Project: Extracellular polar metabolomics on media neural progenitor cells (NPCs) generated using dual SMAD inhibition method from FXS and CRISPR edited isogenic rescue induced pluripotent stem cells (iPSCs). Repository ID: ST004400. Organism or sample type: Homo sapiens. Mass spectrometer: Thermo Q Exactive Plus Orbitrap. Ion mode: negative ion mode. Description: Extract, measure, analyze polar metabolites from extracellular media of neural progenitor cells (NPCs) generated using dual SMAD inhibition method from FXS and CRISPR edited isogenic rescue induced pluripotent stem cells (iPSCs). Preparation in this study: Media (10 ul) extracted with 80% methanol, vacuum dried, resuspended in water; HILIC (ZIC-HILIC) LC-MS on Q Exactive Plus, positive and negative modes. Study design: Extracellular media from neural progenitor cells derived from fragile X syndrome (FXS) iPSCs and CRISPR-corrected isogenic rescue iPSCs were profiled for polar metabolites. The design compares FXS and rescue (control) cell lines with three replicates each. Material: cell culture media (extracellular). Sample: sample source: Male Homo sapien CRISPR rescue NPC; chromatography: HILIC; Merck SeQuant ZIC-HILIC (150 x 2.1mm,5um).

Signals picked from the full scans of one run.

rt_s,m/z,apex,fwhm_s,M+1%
559,176.046,9.1e4,6,-
559,240.015,9.0e4,12,-
559,117.996,8.5e4,9,-
559,544.987,7.2e4,9,-
559,150.041,6.5e4,20,-
559,163.024,6.2e4,12,-
559,396.865,5.4e4,73,-
561,79.956,8.3e4,39,-
561,170.081,7.3e4,82,-
562,172.964,1.5e5,13,-
562,313.931,1.1e5,95,-
562,181.061,6.5e4,9,-
562,232.937,5.6e4,14,-
564,286.912,5.2e5,49,-
564,94.982,3.0e5,10,-
564,139.006,2.0e5,16,-
564,95.012,9.8e4,6,-
565,74.992,1.7e5,19,-
565,134.972,1.6e5,49,-
565,172.949,1.4e5,12,-
565,131.090,6.1e4,12,-
567,121.040,6.8e5,9,-
567,75.007,6.5e5,9,-
567,91.029,6.4e5,12,-
567,78.965,4.3e5,12,-
567,294.888,2.9e5,99,-
567,187.108,1.6e5,14,-
567,108.055,1.2e5,4,-
567,161.082,1.2e5,13,-
567,138.030,1.1e5,24,-
567,178.061,8.6e4,4,-
567,138.055,6.4e4,10,-
567,167.057,6.2e4,14,-
567,167.001,5.8e4,10,-
567,72.008,5.3e4,7,-
568,172.964,1.3e5,9,-
568,134.959,7.9e4,85,-
568,118.003,6.4e4,6,-
570,193.035,9.9e4,29,-
571,103.002,4.4e5,14,-
571,293.891,4.2e5,99,-
571,94.976,1.8e5,12,-
571,372.866,8.9e4,40,-
571,95.012,8.8e4,14,-
571,352.858,8.0e4,38,-
571,156.954,6.0e4,14,-
571,150.937,5.7e4,9,-
571,268.902,5.7e4,26,-
572,312.899,2.1e5,98,-
572,172.949,1.4e5,12,-
572,364.889,1.3e5,43,23
572,165.077,1.1e5,7,-
572,178.061,9.6e4,9,-
572,123.019,9.2e4,16,-
572,200.094,8.5e4,7,-
572,204.088,8.3e4,7,-
572,119.060,8.0e4,7,-
572,217.072,7.8e4,14,-
572,154.086,7.7e4,12,-
572,191.056,6.9e4,7,-
572,96.055,6.8e4,6,-
572,164.082,6.6e4,6,-
572,153.030,6.4e4,6,-
572,185.154,6.3e4,22,-
572,156.066,6.2e4,27,-
572,132.019,6.2e4,7,-
572,191.093,5.9e4,7,-
574,239.140,2.1e5,154,-
574,172.969,9.4e4,13,-
574,228.915,6.8e4,86,-
574,153.055,5.4e4,12,-
575,163.024,7.4e4,17,-
575,225.985,5.4e4,12,-
575,178.072,5.3e4,14,-
577,78.966,4.3e5,6,-
577,74.992,2.0e5,24,-
577,182.996,1.1e5,19,-
577,212.937,8.0e4,36,-
578,201.037,1.5e5,13,-
578,150.041,5.7e4,16,-
580,221.012,5.7e5,12,5
580,215.032,3.1e5,14,-
580,359.120,1.3e5,9,12
580,172.950,1.3e5,14,-
580,217.029,1.2e5,14,-
580,298.990,1.2e5,13,-
580,239.023,1.1e5,12,-
580,241.030,7.6e4,12,-
580,235.014,7.2e4,10,-
580,423.052,6.4e4,13,-
580,173.961,5.7e4,16,-
581,75.007,6.7e5,19,-
581,122.975,3.9e5,103,-
581,317.000,8.2e4,12,9
581,136.990,7.5e4,42,-
583,401.070,5.8e5,11,13
583,159.067,5.6e5,9,-
583,108.019,4.6e5,9,-
583,124.051,4.3e5,9,-
583,82.040,4.1e5,10,-
583,110.035,4.0e5,10,-
583,162.066,3.7e5,9,-
583,172.062,3.7e5,9,-
583,95.024,3.6e5,9,-
583,125.035,3.0e5,10,-
583,99.019,2.7e5,26,-
583,173.082,2.5e5,6,-
583,158.046,2.4e5,6,-
583,150.030,2.2e5,6,-
583,228.089,2.1e5,3,-
583,134.071,1.8e5,6,-
583,166.061,1.8e5,7,-
583,120.019,1.7e5,9,-
583,196.062,1.6e5,7,-
583,191.057,1.6e5,6,-
583,96.055,1.6e5,9,-
583,148.062,1.3e5,9,-
583,119.060,1.3e5,7,-
583,140.045,1.3e5,4,-
583,162.077,1.3e5,7,-
583,135.067,1.2e5,7,-
583,164.082,1.2e5,30,-
583,203.093,1.2e5,19,-
583,158.071,1.2e5,7,-
583,72.992,1.1e5,44,-
583,158.035,1.0e5,7,-
583,176.057,1.0e5,29,-
583,118.004,1.0e5,9,-
583,177.040,1.0e5,11,-
583,199.073,1.0e5,6,-
583,89.013,9.6e4,7,-
583,172.969,9.3e4,6,-
583,230.105,9.1e4,7,-
583,126.030,9.0e4,6,-
583,176.082,8.9e4,4,-
583,170.046,8.3e4,23,-
583,149.035,7.3e4,16,-
583,235.953,6.6e4,11,-
583,93.045,6.4e4,7,-
583,115.050,5.8e4,7,-
584,194.939,3.6e5,105,-
584,203.057,8.5e4,11,-
584,137.071,7.4e4,6,-
584,227.105,6.6e4,7,-
584,167.057,6.4e4,19,-
584,220.101,5.7e4,14,-
585,78.966,4.2e5,11,-
585,172.965,1.4e5,9,-
585,308.099,7.0e4,11,-
587,162.959,7.6e4,43,-
587,122.043,5.8e4,6,-
588,172.950,1.5e5,14,-
588,185.154,5.6e4,13,-
590,120.065,3.7e5,50,-
590,95.012,9.6e4,9,-
590,183.974,6.5e4,7,-
590,111.044,5.9e4,42,-
591,234.933,7.0e4,9,-
593,135.029,6.5e5,16,-
593,91.029,4.2e5,6,-
593,154.061,4.0e5,27,-
593,165.040,7.9e4,34,-
593,131.090,5.6e4,20,-
593,150.055,5.5e4,7,-
594,78.966,4.2e5,79,-
594,94.991,2.2e5,13,-
594,152.985,1.3e5,13,-
594,156.951,1.3e5,98,-
594,162.077,1.0e5,10,-
594,234.928,9.0e4,37,-
594,94.984,7.6e4,6,-
594,178.072,7.5e4,54,-
594,76.990,6.6e4,6,-
594,235.921,6.1e4,93,-
595,156.943,6.0e5,99,-
595,136.935,8.4e4,95,-
597,172.950,1.6e5,20,-
597,94.003,1.6e5,9,-
597,110.043,7.9e4,16,-
597,137.986,6.5e4,14,-
597,93.045,5.5e4,7,-
598,94.984,2.2e5,6,-
598,291.168,7.8e4,13,-
598,366.053,7.5e4,44,-
598,343.063,5.4e4,34,-
600,215.115,4.8e5,13,-
600,175.954,1.1e5,92,-
600,357.139,8.8e4,11,-
600,213.078,7.7e4,20,-
600,117.055,6.2e4,67,-
600,172.051,6.0e4,9,-
600,176.082,5.7e4,13,-
600,252.100,7.0e4,37,-
601,93.033,5.7e5,39,-
601,119.060,8.9e4,7,-
601,329.133,7.0e4,11,-
601,206.996,6.5e4,9,-
601,162.030,6.4e4,13,-
601,96.044,5.9e4,9,-
603,187.108,6.6e5,13,10
